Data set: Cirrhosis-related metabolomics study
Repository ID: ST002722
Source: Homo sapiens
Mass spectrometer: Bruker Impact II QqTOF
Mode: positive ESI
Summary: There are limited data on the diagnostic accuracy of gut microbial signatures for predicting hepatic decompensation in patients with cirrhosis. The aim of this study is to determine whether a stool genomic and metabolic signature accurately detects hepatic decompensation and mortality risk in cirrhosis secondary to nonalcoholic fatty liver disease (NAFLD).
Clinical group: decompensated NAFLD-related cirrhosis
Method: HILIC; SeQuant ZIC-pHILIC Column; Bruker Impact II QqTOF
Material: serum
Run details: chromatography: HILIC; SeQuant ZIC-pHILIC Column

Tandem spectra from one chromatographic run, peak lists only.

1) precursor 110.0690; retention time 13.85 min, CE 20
Peak m/z;INTENSITY
82.052;993
83.060;999

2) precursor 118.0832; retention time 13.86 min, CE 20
Peak m/z;INTENSITY
118.086;999

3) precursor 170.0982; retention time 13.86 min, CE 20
Peak m/z;INTENSITY
83.060;106
95.060;352
96.068;999
97.076;229
109.077;350
124.087;233
125.071;91
126.104;143

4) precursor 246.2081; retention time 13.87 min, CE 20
Peak m/z;INTENSITY
88.076;229
246.205;999

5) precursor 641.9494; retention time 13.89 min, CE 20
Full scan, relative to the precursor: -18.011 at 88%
Peak m/z;INTENSITY
579.955;999

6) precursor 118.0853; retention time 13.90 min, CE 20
Peak m/z;INTENSITY
118.087;999

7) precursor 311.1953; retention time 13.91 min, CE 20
Peak m/z;INTENSITY
311.204;999

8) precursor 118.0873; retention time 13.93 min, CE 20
Peak m/z;INTENSITY
118.087;999

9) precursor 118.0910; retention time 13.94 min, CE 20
Peak m/z;INTENSITY
118.087;999

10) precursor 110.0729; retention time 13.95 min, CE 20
Peak m/z;INTENSITY
82.052;999

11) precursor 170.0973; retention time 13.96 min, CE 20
Peak m/z;INTENSITY
83.060;129
95.060;225
96.068;999
97.076;187
109.077;262
124.088;166
125.072;95
126.103;133
170.094;338

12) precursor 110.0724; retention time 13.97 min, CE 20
Peak m/z;INTENSITY
83.060;999

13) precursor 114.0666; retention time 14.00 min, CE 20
Peak m/z;INTENSITY
70.066;999

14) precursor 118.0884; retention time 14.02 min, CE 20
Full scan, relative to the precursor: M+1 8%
Peak m/z;INTENSITY
118.087;999

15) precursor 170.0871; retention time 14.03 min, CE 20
Peak m/z;INTENSITY
95.060;240
96.068;999
97.075;223
109.077;390
124.088;190
125.072;134
126.104;137

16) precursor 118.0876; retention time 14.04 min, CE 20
Peak m/z;INTENSITY
118.087;999

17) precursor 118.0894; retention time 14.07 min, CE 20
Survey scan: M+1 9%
Peak m/z;INTENSITY
118.087;999

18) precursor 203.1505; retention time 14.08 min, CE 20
Peak m/z;INTENSITY
70.065;999

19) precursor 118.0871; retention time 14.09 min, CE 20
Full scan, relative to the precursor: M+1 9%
Peak m/z;INTENSITY
118.087;999

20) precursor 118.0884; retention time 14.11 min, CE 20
Peak m/z;INTENSITY
118.087;999

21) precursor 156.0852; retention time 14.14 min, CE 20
Peak m/z;INTENSITY
81.045;44
82.053;107
83.061;320
93.045;172
95.061;104
110.072;999
111.076;76

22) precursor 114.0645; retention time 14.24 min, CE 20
Peak m/z;INTENSITY
70.065;999

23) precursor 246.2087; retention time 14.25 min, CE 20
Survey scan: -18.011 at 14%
Peak m/z;INTENSITY
246.207;999

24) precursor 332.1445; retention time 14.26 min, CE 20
Peak m/z;INTENSITY
332.142;999

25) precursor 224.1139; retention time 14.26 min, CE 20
Peak m/z;INTENSITY
206.103;999

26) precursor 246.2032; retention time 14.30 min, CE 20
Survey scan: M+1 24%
Peak m/z;INTENSITY
246.207;999

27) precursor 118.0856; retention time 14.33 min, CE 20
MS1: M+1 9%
Peak m/z;INTENSITY
118.087;999

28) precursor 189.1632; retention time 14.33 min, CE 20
Peak m/z;INTENSITY
84.081;999
130.087;532

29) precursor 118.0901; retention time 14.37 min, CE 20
Peak m/z;INTENSITY
118.087;999

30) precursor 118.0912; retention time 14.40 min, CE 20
Peak m/z;INTENSITY
118.087;999

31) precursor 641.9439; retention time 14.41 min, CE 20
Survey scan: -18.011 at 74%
Peak m/z;INTENSITY
579.950;999

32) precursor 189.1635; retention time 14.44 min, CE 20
Peak m/z;INTENSITY
84.081;999
130.087;467
189.160;229

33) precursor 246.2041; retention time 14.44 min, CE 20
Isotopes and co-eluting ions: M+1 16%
Peak m/z;INTENSITY
70.065;250
88.076;270
246.206;999

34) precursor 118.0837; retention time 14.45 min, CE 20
Peak m/z;INTENSITY
118.087;999

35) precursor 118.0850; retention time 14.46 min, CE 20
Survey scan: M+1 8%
Peak m/z;INTENSITY
118.087;999

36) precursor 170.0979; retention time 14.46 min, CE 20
Peak m/z;INTENSITY
96.068;999
109.077;344
124.087;455

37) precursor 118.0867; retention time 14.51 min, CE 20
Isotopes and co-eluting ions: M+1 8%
Peak m/z;INTENSITY
118.087;999

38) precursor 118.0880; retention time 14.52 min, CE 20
Peak m/z;INTENSITY
118.087;999

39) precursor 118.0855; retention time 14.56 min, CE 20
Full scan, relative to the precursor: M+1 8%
Peak m/z;INTENSITY
118.087;999

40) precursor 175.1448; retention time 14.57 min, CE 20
Peak m/z;INTENSITY
84.081;999

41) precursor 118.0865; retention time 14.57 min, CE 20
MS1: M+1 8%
Peak m/z;INTENSITY
118.087;999

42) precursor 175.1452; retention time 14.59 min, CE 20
Peak m/z;INTENSITY
84.081;999

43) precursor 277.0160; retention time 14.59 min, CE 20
Peak m/z;INTENSITY
98.976;999

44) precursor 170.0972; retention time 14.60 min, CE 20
Peak m/z;INTENSITY
96.069;999
109.076;324
124.088;498
170.094;537

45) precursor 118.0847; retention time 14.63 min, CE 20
Peak m/z;INTENSITY
72.081;279
118.088;999

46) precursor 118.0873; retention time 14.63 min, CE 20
Peak m/z;INTENSITY
118.087;999

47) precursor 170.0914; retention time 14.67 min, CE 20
Peak m/z;INTENSITY
96.069;999
170.095;463

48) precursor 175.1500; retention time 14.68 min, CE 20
Peak m/z;INTENSITY
84.081;999
130.088;260
175.146;181

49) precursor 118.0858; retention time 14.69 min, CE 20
Peak m/z;INTENSITY
118.087;999

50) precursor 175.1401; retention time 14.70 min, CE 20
Peak m/z;INTENSITY
84.081;999
130.086;362

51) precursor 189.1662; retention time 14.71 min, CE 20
Peak m/z;INTENSITY
84.081;999
130.087;289

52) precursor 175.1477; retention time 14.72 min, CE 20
Peak m/z;INTENSITY
84.081;999
130.087;355
175.145;182

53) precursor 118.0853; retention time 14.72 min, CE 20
Peak m/z;INTENSITY
118.087;999

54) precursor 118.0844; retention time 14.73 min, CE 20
Peak m/z;INTENSITY
118.087;999

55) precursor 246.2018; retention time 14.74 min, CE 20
Peak m/z;INTENSITY
88.076;314
246.206;999

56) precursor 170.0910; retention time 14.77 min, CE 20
Peak m/z;INTENSITY
96.068;999

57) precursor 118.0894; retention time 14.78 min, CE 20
Peak m/z;INTENSITY
118.087;999

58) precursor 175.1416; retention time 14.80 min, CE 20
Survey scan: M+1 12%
Peak m/z;INTENSITY
84.081;999
85.085;185
130.087;382

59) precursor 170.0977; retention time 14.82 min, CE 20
Peak m/z;INTENSITY
96.068;999

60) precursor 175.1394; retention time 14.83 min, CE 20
Peak m/z;INTENSITY
84.081;999
130.087;283

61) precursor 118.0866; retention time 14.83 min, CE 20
Peak m/z;INTENSITY
118.087;999

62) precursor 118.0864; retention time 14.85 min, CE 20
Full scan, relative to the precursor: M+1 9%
Peak m/z;INTENSITY
118.087;999

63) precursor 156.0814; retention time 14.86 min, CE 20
Peak m/z;INTENSITY
83.060;159
95.060;94
98.975;92
110.072;999

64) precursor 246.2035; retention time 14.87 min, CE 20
Peak m/z;INTENSITY
88.076;263
246.207;999

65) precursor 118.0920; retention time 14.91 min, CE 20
Peak m/z;INTENSITY
118.087;999

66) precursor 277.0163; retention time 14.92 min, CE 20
Peak m/z;INTENSITY
98.975;999
231.007;519

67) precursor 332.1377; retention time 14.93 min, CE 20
Peak m/z;INTENSITY
332.139;999

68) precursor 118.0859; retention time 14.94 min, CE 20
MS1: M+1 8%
Peak m/z;INTENSITY
118.087;999

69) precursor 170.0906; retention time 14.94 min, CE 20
Peak m/z;INTENSITY
96.068;999

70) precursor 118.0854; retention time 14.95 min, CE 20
Peak m/z;INTENSITY
72.081;322
118.087;999

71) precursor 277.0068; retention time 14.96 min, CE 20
Peak m/z;INTENSITY
98.976;999

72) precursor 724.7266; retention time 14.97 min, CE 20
Peak m/z;INTENSITY
100.076;368
144.103;999

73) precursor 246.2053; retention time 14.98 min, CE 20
Peak m/z;INTENSITY
88.076;345
246.206;999

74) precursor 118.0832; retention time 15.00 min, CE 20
Peak m/z;INTENSITY
118.087;999
